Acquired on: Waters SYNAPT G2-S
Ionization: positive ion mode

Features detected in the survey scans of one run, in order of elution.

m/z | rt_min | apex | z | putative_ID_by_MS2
558.350 | 13.29 | 2.4e4 | - |
293.225 | 13.29 | 1.7e4 | - |
184.073 | 13.38 | 7.8e5 | 1 |
287.236 | 13.38 | 3.5e4 | - |
125.000 | 13.38 | 2.4e4 | - |
269.226 | 13.38 | 1.5e4 | - |
757.554 | 13.38 | 1.0e4 | - |
303.231 | 13.44 | 3.4e5 | - |
482.322 | 13.44 | 1.8e5 | 1 |
341.304 | 13.44 | 1.2e5 | 1 |
504.304 | 13.44 | 1.1e5 | 1 |
301.215 | 13.44 | 2.3e4 | - |
520.277 | 13.44 | 1.8e4 | - |
461.261 | 13.44 | 1.5e4 | - |
550.626 | 13.44 | 1.4e4 | 1 |
286.223 | 13.44 | 1.2e4 | - |
524.370 | 13.50 | 8.9e6 | 1 | LPC 18:0, C26H54NO7P [M+H]+
506.358 | 13.50 | 6.9e5 | 1 | C26H53NO6P+
104.107 | 13.50 | 1.9e5 | - |
464.312 | 13.50 | 6.9e4 | 1 |
279.231 | 13.50 | 1.2e4 | - |
546.351 | 13.58 | 4.3e6 | 1 | C26H54NNaO7P+
562.325 | 13.58 | 8.2e5 | 1 |
487.278 | 13.58 | 4.1e5 | 1 |
627.468 | 13.58 | 3.8e4 | 1 |
503.251 | 13.58 | 2.3e4 | - |
337.273 | 13.58 | 2.2e4 | - |
646.275 | 13.58 | 1.4e4 | - |
550.384 | 13.65 | 3.7e5 | 1 | LPC 20:1, C28H56NO7P [M+H]+
572.366 | 13.65 | 1.8e5 | 1 |
650.436 | 13.65 | 5.5e4 | - |
588.341 | 13.65 | 4.5e4 | - |
513.293 | 13.65 | 2.1e4 | - |
311.255 | 13.65 | 1.1e4 | - |
780.548 | 13.73 | 3.1e6 | 1 |
758.567 | 13.73 | 2.4e6 | 1 | PC 34:2, C42H80NO8P [M+H]+
796.523 | 13.73 | 4.9e5 | 1 |
784.582 | 13.73 | 3.4e5 | 1 |
808.577 | 13.73 | 1.8e5 | 1 |
721.475 | 13.73 | 9.1e4 | 1 |
830.559 | 13.73 | 7.1e4 | 1 |
672.418 | 13.73 | 7.1e4 | 1 |
829.553 | 13.73 | 5.0e4 | - |
844.540 | 13.73 | 3.6e4 | 1 |
794.527 | 13.73 | 2.7e4 | 1 |
824.555 | 13.73 | 2.5e4 | - |
799.528 | 13.73 | 2.5e4 | - |
700.449 | 13.73 | 2.1e4 | - |
812.517 | 13.73 | 2.0e4 | 1 |
737.449 | 13.73 | 1.8e4 | 1 |
821.538 | 13.73 | 1.3e4 | - |
824.530 | 13.73 | 1.2e4 | - |
597.483 | 13.73 | 1.1e4 | - |
825.520 | 13.73 | 1.1e4 | - |
840.567 | 13.73 | 1.0e4 | 1 |
575.242 | 13.73 | 9.7e3 | - |
269.226 | 13.79 | 1.7e5 | - | C20H29+
846.549 | 13.79 | 1.9e4 | - |
702.465 | 13.79 | 1.2e4 | 1 |
758.219 | 13.88 | 1.8e5 | 1 |
772.545 | 13.88 | 2.1e4 | 1 |
535.249 | 13.88 | 1.5e4 | - |
410.234 | 13.88 | 1.4e4 | - |
680.482 | 13.88 | 1.3e4 | - |
313.273 | 13.94 | 5.2e4 | - |
774.493 | 13.94 | 4.0e4 | 1 |
411.303 | 13.94 | 2.3e4 | - |
752.519 | 13.94 | 1.4e4 | 1 |
762.503 | 14.00 | 1.1e5 | 1 |
339.288 | 14.00 | 5.9e4 | - |
790.523 | 14.00 | 4.8e4 | 1 |
784.485 | 14.00 | 3.7e4 | 1 |
621.484 | 14.00 | 3.2e4 | 1 |
510.389 | 14.00 | 2.7e4 | 1 |
812.506 | 14.00 | 2.5e4 | - |
610.181 | 14.00 | 1.1e4 | - |
800.459 | 14.00 | 1.0e4 | - |
538.384 | 14.09 | 8.8e4 | 1 | LPC 19:0, C27H56NO7P [M+H]+
816.536 | 14.09 | 4.1e4 | 1 |
340.356 | 14.09 | 1.1e4 | - |
651.531 | 14.09 | 1.0e4 | 1 |
793.553 | 14.15 | 1.5e4 | - |
678.466 | 14.15 | 1.2e4 | - |
810.597 | 14.23 | 2.5e5 | 1 | PC 38:4, C46H84NO8P [M+H]+
560.366 | 14.23 | 1.1e5 | 1 |
848.550 | 14.23 | 1.0e5 | 1 |
788.520 | 14.23 | 7.7e4 | 1 |
810.502 | 14.23 | 6.6e4 | 1 |
532.371 | 14.23 | 3.1e4 | 1 |
838.519 | 14.23 | 3.1e4 | 1 |
814.533 | 14.23 | 2.8e4 | 1 |
576.340 | 14.23 | 2.0e4 | - |
700.450 | 14.23 | 1.7e4 | 1 |
728.519 | 14.23 | 1.1e4 | 1 |
501.293 | 14.23 | 1.1e4 | - |
704.483 | 14.23 | 1.0e4 | 1 |
780.549 | 14.29 | 1.4e6 | 1 |
826.533 | 14.29 | 9.5e5 | 1 | C46H78NO8P [M+Na]+
806.562 | 14.29 | 5.5e5 | 1 | C46H80NO8P [M+H]+
832.579 | 14.29 | 3.5e5 | 1 |
